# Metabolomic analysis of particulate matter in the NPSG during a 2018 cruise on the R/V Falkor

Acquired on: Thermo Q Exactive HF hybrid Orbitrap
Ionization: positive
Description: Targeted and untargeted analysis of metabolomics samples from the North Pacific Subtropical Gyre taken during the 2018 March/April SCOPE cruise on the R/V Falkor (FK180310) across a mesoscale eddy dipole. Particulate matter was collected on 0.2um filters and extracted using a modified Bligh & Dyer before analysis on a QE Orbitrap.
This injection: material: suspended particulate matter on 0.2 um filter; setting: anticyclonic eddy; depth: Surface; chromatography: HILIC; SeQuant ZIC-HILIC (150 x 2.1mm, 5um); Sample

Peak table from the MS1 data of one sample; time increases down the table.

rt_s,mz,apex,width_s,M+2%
130,147.092,6.4e4,15,-
130,101.071,6.3e4,37,-
130,180.045,6.0e4,20,-
130,336.238,5.8e4,7,-
130,143.067,4.9e4,7,-
130,106.066,8.3e4,129,-
130,93.041,6.5e4,39,-
132,115.123,6.0e4,60,-
132,160.133,6.7e4,7,-
132,97.102,5.4e4,10,-
132,182.082,4.5e4,10,-
133,147.081,1.2e5,34,-
133,157.122,4.3e4,7,-
134,181.031,2.1e5,27,-
134,166.046,1.7e5,32,-
134,206.139,1.5e5,21,-
134,220.118,7.4e4,121,-
134,315.301,5.6e4,21,-
134,309.169,4.6e4,17,-
135,284.149,1.1e5,41,-
135,223.095,1.0e5,43,-
135,397.912,9.1e4,23,-
135,399.912,8.8e4,13,-
135,90.092,7.1e4,74,-
135,190.072,6.8e4,17,-
135,297.050,5.8e4,23,-
135,341.104,5.8e4,26,-
135,158.027,5.4e4,14,-
135,142.086,5.4e4,29,-
135,118.123,5.0e4,18,-
135,117.070,4.9e4,9,-
135,336.166,4.7e4,15,-
136,168.123,1.1e5,21,-
136,388.233,5.9e4,16,-
136,420.223,4.3e4,5,-
137,200.128,2.3e5,35,-
137,285.030,1.2e5,307,-
137,298.097,9.6e4,21,-
137,225.207,9.0e4,159,-
137,138.055,6.8e4,33,-
